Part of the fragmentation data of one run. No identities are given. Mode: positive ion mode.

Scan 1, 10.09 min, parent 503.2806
87.0426:4 121.0972:3 133.1749:3 171.0768:5 249.0658:4 283.2597:6 343.1722:3 383.2676:4 400.2268:4 413.2289:3 457.2805:5 458.2798:4 459.0061:5 481.8120:4 500.3745:6 501.3351:11 501.3906:6 503.2811:100

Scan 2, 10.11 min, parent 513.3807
99.0831:91 143.8921:100 147.0371:60 148.0436:51 156.0925:67 165.0501:58 166.0132:70 221.1700:79 242.8445:47 256.2624:56 257.2686:70 265.2377:47 284.2727:58 320.1608:77 344.1635:60 345.9973:67 431.9955:86 465.3581:70 469.3085:51 511.1925:93 511.3086:72 511.4271:70

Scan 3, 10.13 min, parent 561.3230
90.9736:4 126.0713:5 149.1279:4 161.0761:4 175.1290:5 280.0659:5 310.3014:4 379.8788:6 401.1637:4 437.1919:6 456.2444:4 483.9475:5 491.2067:4 515.3248:11 533.0840:5 533.3132:4 558.3663:4 559.3011:5 559.3251:7 559.3801:100 559.5176:28 561.3253:77

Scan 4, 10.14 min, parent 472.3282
151.0724:27 178.1134:22 236.9913:19 243.9285:24 249.8795:22 255.1598:15 429.0168:18 435.3512:16 467.1596:14 470.3790:17 472.3288:100

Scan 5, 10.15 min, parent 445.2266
131.0830:16 140.0649:19 165.0895:16 176.0942:19 288.3180:24 332.8511:11 345.2785:11 397.3764:18 399.2295:63 404.9759:13 408.9634:23 440.0619:15 443.3144:100

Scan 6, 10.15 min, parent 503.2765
130.0967:5 147.0710:4 264.9666:3 312.2948:8 380.3988:4 399.2333:6 411.2809:4 447.3092:3 457.2788:7 458.3007:5 486.4334:3 501.1527:4 501.3180:4 501.3474:12 503.2818:100

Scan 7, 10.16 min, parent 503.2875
168.0602:4 239.2363:3 282.9742:3 334.9391:4 362.3245:5 366.1380:3 378.9955:4 399.1927:3 415.2132:4 437.1954:4 457.2786:16 457.9900:3 458.2710:5 473.2761:3 494.8413:3 500.3658:5 501.3010:4 501.3534:6 503.2831:100

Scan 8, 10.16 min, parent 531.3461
120.9888:10 152.0755:8 186.1551:10 282.1792:8 332.1727:11 333.2891:12 372.3684:7 388.3975:7 442.4096:6 455.2651:6 461.1713:8 465.0132:8 471.2610:8 489.7960:6 522.8232:6 528.3658:5 529.3308:16 531.3495:100

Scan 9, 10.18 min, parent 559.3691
87.0423:36 97.0994:39 175.1253:25 182.1279:38 200.9060:39 203.1216:24 274.9953:27 284.2141:39 311.1413:26 348.8533:34 399.2403:22 414.8850:42 416.1334:25 443.8778:25 457.2773:40 484.4348:26 515.3089:58 538.8373:33 556.3766:31 556.4151:54 557.3689:100 557.4342:47

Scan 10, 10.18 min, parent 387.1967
86.1048:5 127.0708:4 158.9551:6 218.9212:5 221.1120:6 283.1658:9 318.9910:5 341.1924:10 342.1947:6 352.2800:4 368.1703:9 385.1891:4 385.2503:15 385.2988:5 387.1985:100

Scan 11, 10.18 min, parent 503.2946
282.2804:26 334.9793:25 341.1684:32 358.1984:16 399.2334:25 418.9972:30 433.3345:22 438.2017:34 457.2973:41 460.2745:25 500.3285:21 501.3319:100

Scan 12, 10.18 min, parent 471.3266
81.0703:5 184.8854:5 206.1941:4 226.9819:4 300.9956:3 387.3892:3 424.3144:4 428.2764:6 469.3448:7 471.3315:100

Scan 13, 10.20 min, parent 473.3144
106.9731:7 116.9936:5 137.0071:5 161.0944:4 302.8310:4 304.0831:4 355.3372:5 428.2524:7 434.9948:7 447.8972:5 471.0020:4 471.3287:100 473.3116:30

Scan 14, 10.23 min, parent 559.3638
87.0457:98 95.0845:24 124.0856:100 215.0664:27 227.1969:29 233.0378:26 297.0832:25 415.2341:32 459.2832:27 486.4274:25 493.2692:25 500.8657:49 508.9571:26 515.3130:41 515.5402:27 519.9592:19 539.7805:27 543.1952:21 556.3678:99 556.5332:25 557.3743:59

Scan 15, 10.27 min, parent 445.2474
132.9332:6 203.1316:5 283.1513:6 313.0571:4 332.9534:7 341.1810:9 371.2298:4 399.2329:12 400.2417:4 442.4058:5 443.2926:26 443.3294:23 445.2412:100

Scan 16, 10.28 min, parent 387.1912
151.0369:21 201.1869:14 217.0359:17 283.1491:17 284.1498:17 341.1898:100 342.1992:24 385.2111:18 385.2551:70 385.2867:51

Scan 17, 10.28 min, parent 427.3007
90.9790:9 117.0906:9 119.9579:8 147.1187:6 240.1552:7 341.1011:4 391.2755:5 410.4328:5 425.2556:6 427.3044:100

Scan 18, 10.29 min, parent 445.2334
89.0620:28 96.9210:16 124.1233:28 140.0408:21 209.0610:28 329.1491:17 341.1855:22 399.2392:49 400.0206:14 443.3017:100

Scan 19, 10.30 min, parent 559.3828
87.0431:4 88.0476:4 117.0892:6 124.0880:4 135.0496:5 168.0774:6 206.1474:4 262.1711:4 283.1500:7 306.2766:5 324.3011:5 333.1140:4 376.1787:4 408.0390:4 457.2715:4 479.3215:4 488.1951:5 515.3201:13 516.3185:5 556.3107:6 556.3716:15 559.3793:100

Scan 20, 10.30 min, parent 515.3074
99.0804:64 133.0234:100 256.2609:76 370.2278:64 379.1939:48 385.2058:61 387.2065:73 411.2768:73 427.2701:48 446.1724:55 469.3130:73 471.7912:58 474.9605:70 492.9472:91 512.5795:55 513.4509:97

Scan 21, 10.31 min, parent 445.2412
149.1331:2 182.1135:4 243.0422:3 246.0441:4 299.1460:2 332.1123:3 337.1004:2 399.2411:6 400.2458:5 430.0751:2 442.2879:2 442.3250:3 443.2332:7 443.2990:21 443.3396:24 443.4267:2 445.2402:100

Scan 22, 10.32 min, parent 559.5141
80.9503:27 87.0418:37 111.0789:16 147.1099:17 203.1271:16 261.1772:19 306.2723:34 328.8356:13 331.1819:9 391.8511:9 457.2840:10 516.3289:16 556.3634:20 556.4393:10 557.0538:16 557.3549:13 559.5125:100

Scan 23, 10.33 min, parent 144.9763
103.9546:3 121.9657:100 122.9702:5 131.9603:18

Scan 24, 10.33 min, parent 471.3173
80.9451:35 90.9747:61 119.0821:43 172.1449:89 238.9867:43 268.9970:43 358.2820:63 372.2073:72 413.1616:48 425.2875:52 468.2348:43 469.3364:52 469.3978:100

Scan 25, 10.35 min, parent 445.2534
143.1090:25 194.1169:33 197.0726:27 353.2336:44 358.9441:26 375.1433:27 399.2356:98 400.2379:18 417.1890:20 443.2967:100 443.3276:70

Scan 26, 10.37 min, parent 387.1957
90.9777:7 283.1198:5 296.1918:4 318.0800:7 341.2064:5 342.1927:5 346.1698:6 350.3898:8 384.9259:7 385.2554:25 387.1966:100

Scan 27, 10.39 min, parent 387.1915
184.8919:5 229.0461:8 231.0627:4 267.2019:7 283.1465:3 295.1877:4 313.2868:4 341.1890:8 342.1978:3 367.3662:3 385.2572:12 385.3163:8 387.1973:100

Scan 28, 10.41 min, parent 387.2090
117.0876:22 283.1501:15 326.9162:17 341.1919:41 342.1944:13 368.3911:13 385.1784:12 385.2552:100 385.3008:48 385.6823:13

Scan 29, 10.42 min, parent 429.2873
191.1447:6 219.0504:7 219.1196:6 226.9459:5 248.1740:7 342.6938:7 366.9518:4 381.2629:7 423.4419:4 425.1996:4 426.9941:15 427.3012:100 429.2854:32

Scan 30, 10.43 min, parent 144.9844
98.9496:2 121.9185:2 121.9649:100 123.9572:2 126.9669:2 131.9181:2 131.9614:16 132.9598:2 144.9815:42

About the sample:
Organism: Homo sapiens
MS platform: maXis impact HD
Preparation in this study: Fecal swabs extracted with 90% ethanol, sonicated, dried and resuspended. Reverse-phase UHPLC (Kinetex C18) with a Bruker maXis Impact HD qTOF, positive ESI, data-dependent MS/MS, 13 min gradient.
Study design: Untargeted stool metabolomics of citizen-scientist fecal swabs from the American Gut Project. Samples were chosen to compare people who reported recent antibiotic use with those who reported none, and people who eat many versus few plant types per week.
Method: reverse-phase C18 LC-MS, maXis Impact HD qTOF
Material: stool (fecal swab)
Extract: 90% ethanol-water
Title: American Gut Phase 1 - Metabolomics
Keywords: human, stool, fecal, metabolome
MassIVE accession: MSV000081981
